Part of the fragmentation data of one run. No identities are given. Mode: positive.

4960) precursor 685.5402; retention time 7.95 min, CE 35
S (20-100%): 173.463

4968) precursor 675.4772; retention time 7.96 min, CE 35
S (20-100%): 89.059, 145.952, 231.105, 239.176, 241.052, 441.049, 485.475, 538.614, 539.053, 566.313

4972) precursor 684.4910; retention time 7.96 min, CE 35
S (20-100%): 385.148, 386.151, 441.209, 442.213, 443.215, 497.272, 498.274, 499.277, 554.337, 555.341, 610.398, 611.403, 667.466
M (5-20%): 89.060, 127.914, 145.151, 311.757, 384.142, 440.207, 543.929, 553.334

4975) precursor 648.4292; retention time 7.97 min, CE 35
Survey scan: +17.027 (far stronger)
S (20-100%): 89.059, 97.885, 108.082, 145.938, 151.968, 158.207, 236.121, 347.728, 361.440, 568.291

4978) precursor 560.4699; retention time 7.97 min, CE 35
S (20-100%): 89.059, 110.150, 128.083, 223.026, 443.470, 503.200, 515.982, 528.632, 538.302, 539.414, 543.407

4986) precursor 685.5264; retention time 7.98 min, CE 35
S (20-100%): 173.458, 670.413

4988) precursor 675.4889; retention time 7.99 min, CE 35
S (20-100%): 89.059, 117.091, 133.085, 195.002, 535.105, 609.286, 614.177, 628.875, 633.841

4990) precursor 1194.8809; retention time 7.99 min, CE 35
S (20-100%): 383.141, 439.203, 495.266, 551.327, 607.390, 663.453
M (5-20%): 327.077
W (0-5%): 112.022, 121.131, 176.155, 250.192, 270.022, 316.237, 368.389, 455.892, 505.988, 645.464, 702.699, 773.030, 831.056, 1013.369, 1080.355

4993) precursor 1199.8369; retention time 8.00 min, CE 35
S (20-100%): 537.394, 685.434
M (5-20%): 282.279
W (0-5%): 232.205, 244.035, 258.868, 336.869, 399.200, 537.533, 685.497, 792.599

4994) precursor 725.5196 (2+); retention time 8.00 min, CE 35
S (20-100%): 133.086, 173.459, 685.434, 686.438
M (5-20%): 134.089, 147.353, 147.362, 147.373, 177.112, 221.138, 367.336, 718.008, 727.025, 988.440
W (0-5%): 178.115, 283.175, 341.341, 385.368, 413.564, 420.774, 718.515, 1126.811

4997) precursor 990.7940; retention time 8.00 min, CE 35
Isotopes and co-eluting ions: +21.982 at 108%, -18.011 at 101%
S (20-100%): 131.994, 133.086, 140.951, 175.148, 185.121, 190.036, 313.347, 334.738, 361.036, 412.955, 475.364, 544.491, 637.256, 781.518, 808.754, 809.723, 866.324

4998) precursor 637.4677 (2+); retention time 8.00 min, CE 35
S (20-100%): 639.495
M (5-20%): 173.458
W (0-5%): 133.086, 173.467, 299.061, 321.170, 372.101, 450.759, 549.926, 639.431, 644.181, 951.827

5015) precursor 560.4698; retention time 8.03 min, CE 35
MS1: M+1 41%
S (20-100%): 269.247, 369.352, 472.317, 543.410
M (5-20%): 87.048, 89.962, 109.101, 247.138, 322.017, 461.254

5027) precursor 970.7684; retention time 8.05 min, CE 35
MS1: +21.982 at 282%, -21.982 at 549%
S (20-100%): 106.935, 107.085, 318.099, 604.776, 620.172, 644.450, 803.803

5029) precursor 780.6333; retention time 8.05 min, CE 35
S (20-100%): 87.044, 95.085, 96.008, 100.112, 104.911, 117.138, 120.033, 126.831, 129.028, 369.352, 415.789, 543.801, 614.440

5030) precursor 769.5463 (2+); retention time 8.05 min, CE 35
S (20-100%): 133.085, 173.461, 177.112, 184.073, 221.138, 769.547
M (5-20%): 131.070, 147.342, 147.352, 147.362, 147.372, 155.099, 175.096, 199.125, 283.175, 309.191, 341.341, 353.218, 355.790, 385.367, 761.529, 1410.895

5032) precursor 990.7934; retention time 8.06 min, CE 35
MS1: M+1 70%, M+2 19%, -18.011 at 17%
S (20-100%): 107.085, 109.101, 125.096, 178.224, 277.216, 293.213, 342.808, 493.389, 599.504, 695.723, 963.994

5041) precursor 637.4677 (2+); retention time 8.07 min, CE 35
S (20-100%): 639.495
M (5-20%): 173.455, 173.465
W (0-5%): 121.282, 133.085, 134.205, 171.936, 174.229, 177.127, 193.762, 202.624, 212.091, 217.159, 221.663, 274.036, 299.060, 375.216, 413.362, 464.761, 728.387, 814.565, 969.623

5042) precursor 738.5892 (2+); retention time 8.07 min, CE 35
S (20-100%): 147.356, 147.366, 173.153, 173.459, 175.133, 323.294, 369.351
M (5-20%): 133.086, 139.839, 147.328, 147.337, 147.376, 147.385, 170.065, 183.296, 230.666, 233.174, 242.977, 251.877, 348.179, 705.025, 1295.765

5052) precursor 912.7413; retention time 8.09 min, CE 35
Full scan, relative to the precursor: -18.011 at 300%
S (20-100%): 95.085, 109.127, 137.096, 150.979, 354.002, 354.198, 515.560, 589.971, 912.732

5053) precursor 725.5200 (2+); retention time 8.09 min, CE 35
S (20-100%): 133.086, 173.456, 173.465, 177.112, 221.138
M (5-20%): 134.089, 221.640, 283.176, 309.190, 341.341, 453.319, 549.487, 628.110, 638.485, 685.430, 717.508, 829.521, 1037.779, 1049.638, 1136.699, 1213.859, 1257.900

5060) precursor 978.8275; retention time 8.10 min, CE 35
S (20-100%): 102.918, 105.971, 108.124, 159.895, 174.086, 215.769, 246.726, 254.307, 263.951, 301.335, 383.340, 399.092, 412.231, 650.977, 681.898, 712.678, 974.237

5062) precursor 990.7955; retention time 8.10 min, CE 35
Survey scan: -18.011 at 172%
S (20-100%): 105.070, 107.851, 109.893, 118.143, 122.102, 133.085, 142.140, 152.828, 239.207, 253.775, 278.097, 325.094, 328.830, 341.700, 439.412, 493.388, 575.166, 599.499, 824.906, 962.657

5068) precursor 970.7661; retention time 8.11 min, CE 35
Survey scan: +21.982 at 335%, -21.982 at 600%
S (20-100%): 105.003, 107.005, 146.001, 152.101, 179.794, 435.650, 442.039, 483.861, 574.481, 599.505, 701.975, 917.071, 970.762

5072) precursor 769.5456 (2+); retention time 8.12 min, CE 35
S (20-100%): 133.085, 147.352, 173.461, 177.112, 199.125, 221.138, 769.545
M (5-20%): 134.089, 147.333, 147.343, 147.363, 147.372, 147.382, 251.664, 265.164, 341.341, 385.368, 761.028, 761.538, 916.570, 960.601, 1345.952

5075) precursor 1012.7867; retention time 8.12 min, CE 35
S (20-100%): 105.991, 106.956, 112.125, 115.019, 159.118, 162.905, 172.099, 219.271, 295.925, 491.826

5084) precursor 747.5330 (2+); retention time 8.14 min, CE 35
S (20-100%): 133.086, 147.359, 173.464, 177.112, 184.073, 221.138, 749.037
M (5-20%): 134.089, 147.350, 147.369, 147.378, 173.455, 185.077, 309.191, 341.342, 369.352, 477.357, 549.339, 573.490, 604.359, 731.539, 749.532

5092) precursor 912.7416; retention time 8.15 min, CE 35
S (20-100%): 93.877, 95.085, 113.111, 122.001, 137.873, 243.177, 262.038, 298.796, 376.793, 391.097, 401.400, 466.954, 595.263, 598.669, 644.693, 723.883, 866.780, 912.736

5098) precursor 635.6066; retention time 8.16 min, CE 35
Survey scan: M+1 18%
S (20-100%): 635.606
W (0-5%): 81.070, 93.069, 95.085, 109.101, 112.957, 245.753, 259.168, 334.720, 337.274, 338.275, 395.459, 486.811, 593.342, 600.507, 620.253

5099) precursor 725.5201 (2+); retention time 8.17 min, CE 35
S (20-100%): 133.086, 173.459, 177.112
M (5-20%): 131.070, 132.665, 134.089, 159.102, 173.468, 182.326, 221.138, 341.342, 353.216, 385.368, 389.559, 401.433, 549.487, 601.843, 718.009, 761.810, 1213.874
W (0-5%): 126.578

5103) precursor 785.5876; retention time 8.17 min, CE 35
S (20-100%): 184.073
M (5-20%): 86.096, 124.999, 785.586
W (0-5%): 146.982, 354.264, 369.353, 602.521, 722.607, 726.512, 767.642

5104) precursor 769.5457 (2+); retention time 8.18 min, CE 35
S (20-100%): 133.086, 173.458, 177.112, 221.138, 761.532, 769.546
M (5-20%): 131.070, 173.468, 199.125, 243.152, 341.342, 353.217, 385.369, 761.036, 992.730, 1004.621, 1048.648, 1124.818, 1136.694, 1212.877, 1257.897, 1345.951

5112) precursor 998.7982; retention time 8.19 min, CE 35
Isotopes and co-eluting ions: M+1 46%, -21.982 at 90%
S (20-100%): 109.127, 135.061, 151.852, 197.218, 298.051, 326.111, 354.329, 413.929, 416.788, 432.021, 940.662

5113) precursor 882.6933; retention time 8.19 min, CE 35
S (20-100%): 102.045, 104.125, 109.869, 109.989, 121.007, 130.174, 143.829, 230.740, 393.955, 434.358, 558.971, 592.181, 694.810

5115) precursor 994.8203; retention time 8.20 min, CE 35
S (20-100%): 106.127, 115.955, 380.465, 436.684, 601.519

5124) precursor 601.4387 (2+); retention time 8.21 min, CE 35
S (20-100%): 133.085, 173.459, 177.112, 221.138
M (5-20%): 117.091, 134.089, 135.090, 173.468, 178.115, 199.627, 205.598, 216.533, 222.142, 265.164, 313.309, 416.258, 417.259, 682.734, 724.447, 922.691, 965.712, 1065.815

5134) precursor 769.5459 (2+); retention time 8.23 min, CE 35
S (20-100%): 133.086, 173.461, 177.112, 221.138, 769.547
M (5-20%): 131.070, 161.117, 199.125, 229.651, 243.151, 265.164, 309.190, 341.341, 353.217, 385.368, 397.244, 761.535, 916.563, 1092.668, 1168.847, 1212.865, 1345.950

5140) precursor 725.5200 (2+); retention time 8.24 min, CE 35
S (20-100%): 133.086, 173.456, 173.466, 177.112
M (5-20%): 131.070, 161.117, 199.626, 221.138, 265.163, 341.342, 367.339, 383.330, 549.489, 701.883, 846.083, 912.553, 923.267, 1081.800, 1125.823, 1139.388, 1249.331, 1313.247

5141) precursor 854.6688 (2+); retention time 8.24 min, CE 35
S (20-100%): 147.336, 147.345, 147.355, 147.366, 147.375, 147.395, 162.652, 173.457, 173.466, 184.073, 185.099, 213.790, 301.579, 313.273, 508.954, 539.387, 577.515, 856.695, 1026.899
M (5-20%): 147.327, 147.403, 170.264

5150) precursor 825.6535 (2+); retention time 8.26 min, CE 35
S (20-100%): 173.459
M (5-20%): 138.805, 146.476, 215.635, 222.728, 234.641, 287.563, 313.848, 335.602, 449.311, 466.360, 548.473, 612.590, 618.519, 1341.959, 1649.994

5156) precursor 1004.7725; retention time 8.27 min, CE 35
S (20-100%): 124.956, 160.035, 243.845, 331.077, 374.178, 453.755, 601.518, 704.581

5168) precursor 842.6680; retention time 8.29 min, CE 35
S (20-100%): 103.999, 106.851, 110.055, 115.992, 125.035, 166.091, 175.040, 241.992, 287.031, 329.778, 378.367, 427.435, 452.076, 490.528, 514.760, 515.870, 519.404, 589.327, 651.587, 677.656, 710.462, 782.620

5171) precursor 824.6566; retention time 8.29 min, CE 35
S (20-100%): 95.085, 184.073, 257.048, 355.054, 465.356, 507.368, 547.470, 595.194
M (5-20%): 95.018

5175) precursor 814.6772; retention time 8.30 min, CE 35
S (20-100%): 184.073, 185.076, 186.077
M (5-20%): 124.999, 814.677
W (0-5%): 87.099, 89.059, 98.984, 126.003, 127.004, 133.085, 187.081, 796.665

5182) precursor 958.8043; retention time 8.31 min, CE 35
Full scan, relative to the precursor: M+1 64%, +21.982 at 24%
S (20-100%): 774.573, 833.649, 878.729
M (5-20%): 139.917, 147.117, 151.923, 173.919, 259.204, 489.666, 595.469, 596.477, 600.505, 613.484, 618.508, 639.489, 650.586, 781.612
W (0-5%): 106.856, 109.016

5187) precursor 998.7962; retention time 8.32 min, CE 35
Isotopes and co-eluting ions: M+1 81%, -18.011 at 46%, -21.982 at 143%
S (20-100%): 104.107, 111.117, 113.873, 121.101, 125.893, 136.972, 178.206, 190.066, 259.789, 323.250, 858.472, 929.851

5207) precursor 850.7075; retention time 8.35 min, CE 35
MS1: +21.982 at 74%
S (20-100%): 94.072, 111.045, 115.884, 128.877, 144.966, 171.817, 181.793, 241.005, 262.009, 286.322, 450.055, 482.431, 493.379, 709.089

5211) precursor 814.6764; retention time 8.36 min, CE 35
S (20-100%): 184.073, 185.077
M (5-20%): 89.059, 125.000, 186.077
W (0-5%): 87.044, 87.100, 104.107, 127.004, 133.086, 171.117, 177.112, 187.081, 221.138, 294.984, 295.161, 306.935, 433.126, 460.712, 782.296, 805.984, 814.678

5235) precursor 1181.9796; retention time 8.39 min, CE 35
S (20-100%): 589.479, 615.495
W (0-5%): 120.883, 175.201, 176.127, 246.720, 249.027, 481.016, 490.500

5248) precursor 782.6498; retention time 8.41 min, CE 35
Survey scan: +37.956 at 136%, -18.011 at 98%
S (20-100%): 114.152, 114.910, 141.066, 179.881, 181.200, 202.957, 227.127, 239.161, 245.084, 249.223, 313.272, 483.360, 575.501, 577.517, 723.558, 747.598, 749.673
M (5-20%): 94.051, 95.085

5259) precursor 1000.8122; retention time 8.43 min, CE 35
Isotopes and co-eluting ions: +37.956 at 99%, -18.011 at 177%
S (20-100%): 102.057, 108.958, 119.054, 121.946, 133.101, 139.964, 179.207, 213.870, 534.050, 761.370, 815.597, 925.166, 935.812, 1000.800

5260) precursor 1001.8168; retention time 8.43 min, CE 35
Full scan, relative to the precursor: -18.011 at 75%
S (20-100%): 99.869, 146.972, 157.144, 159.804, 247.109, 264.797, 268.084, 285.841, 301.940, 316.016, 411.293, 426.961, 469.127, 631.815, 675.276

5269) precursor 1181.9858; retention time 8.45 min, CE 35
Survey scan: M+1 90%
S (20-100%): 589.478, 615.494
W (0-5%): 135.109, 148.980, 240.101, 260.097, 279.982, 589.532, 639.158, 712.142, 716.721, 780.169, 872.227, 1076.446

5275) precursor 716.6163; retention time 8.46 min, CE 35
S (20-100%): 369.355
M (5-20%): 89.060, 95.086, 133.087, 135.118, 147.118, 161.133, 503.310
W (0-5%): 83.086, 103.039, 109.102, 119.086, 121.102, 123.117, 133.102, 149.133, 175.149, 177.113, 189.164, 241.218, 243.212, 259.243

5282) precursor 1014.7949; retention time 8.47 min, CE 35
S (20-100%): 133.029, 297.348, 303.166, 325.991, 494.328, 499.945, 593.831, 773.994

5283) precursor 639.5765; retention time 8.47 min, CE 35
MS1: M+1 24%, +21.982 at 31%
S (20-100%): 85.101, 89.059, 133.085, 191.996, 260.013, 281.054, 299.062, 300.061, 386.090, 532.226, 571.296, 601.796

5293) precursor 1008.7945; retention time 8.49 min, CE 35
S (20-100%): 102.013, 116.080, 129.037, 133.086, 136.949, 177.113, 267.794, 278.343, 315.784, 324.116, 337.720, 412.348, 424.236, 531.510, 621.450, 885.998

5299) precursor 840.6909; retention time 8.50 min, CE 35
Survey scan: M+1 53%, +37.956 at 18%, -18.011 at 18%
S (20-100%): 145.945, 151.176, 172.117, 189.164, 197.213, 203.129, 210.137, 315.687, 328.400, 421.031, 548.054, 579.011, 592.674, 603.303, 653.276

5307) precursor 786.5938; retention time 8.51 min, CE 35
S (20-100%): 184.073, 549.487
M (5-20%): 86.096, 125.000, 185.076, 453.358, 479.373, 481.389, 507.404, 703.586, 786.595
W (0-5%): 95.085, 109.101, 121.101, 439.342, 447.347, 465.358, 467.373, 489.356, 493.388, 720.612, 735.613

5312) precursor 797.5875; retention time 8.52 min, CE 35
S (20-100%): 797.587
M (5-20%): 89.060, 117.136, 120.853, 142.047, 177.150, 177.223, 184.073, 197.934, 211.265, 227.200, 227.738, 293.874, 338.130, 354.892, 462.925, 474.655, 497.925, 576.502
W (0-5%): 89.961

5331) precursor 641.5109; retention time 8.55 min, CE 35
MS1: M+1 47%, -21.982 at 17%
S (20-100%): 641.510
W (0-5%): 89.059

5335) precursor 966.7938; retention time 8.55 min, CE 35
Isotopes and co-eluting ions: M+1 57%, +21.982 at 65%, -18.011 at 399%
S (20-100%): 113.950, 120.843, 133.064, 145.871, 228.983, 241.175, 246.051, 263.957, 331.367, 333.883, 365.091, 513.340, 554.453, 575.501, 599.496, 601.518, 630.846, 630.913, 641.563, 660.528, 727.175, 739.109

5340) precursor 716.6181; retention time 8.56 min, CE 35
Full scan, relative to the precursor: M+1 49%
S (20-100%): 369.355
M (5-20%): 95.086, 109.102, 135.118, 147.118, 161.133
W (0-5%): 83.086, 89.060, 121.102, 123.117, 133.102, 149.133, 175.149, 189.165, 203.180, 215.181, 233.228, 243.212, 257.228, 259.244, 287.275, 369.314

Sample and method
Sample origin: Homo sapiens
Mass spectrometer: Obitrap ID-X Tribrid
Study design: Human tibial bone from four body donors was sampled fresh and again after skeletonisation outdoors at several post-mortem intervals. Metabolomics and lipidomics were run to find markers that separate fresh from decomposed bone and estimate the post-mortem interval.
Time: 2-10 days (fresh, pre-placement)
Method: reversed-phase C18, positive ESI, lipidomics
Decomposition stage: Fresh
Material: tibial bone
Clinical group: deceased body donor
Project: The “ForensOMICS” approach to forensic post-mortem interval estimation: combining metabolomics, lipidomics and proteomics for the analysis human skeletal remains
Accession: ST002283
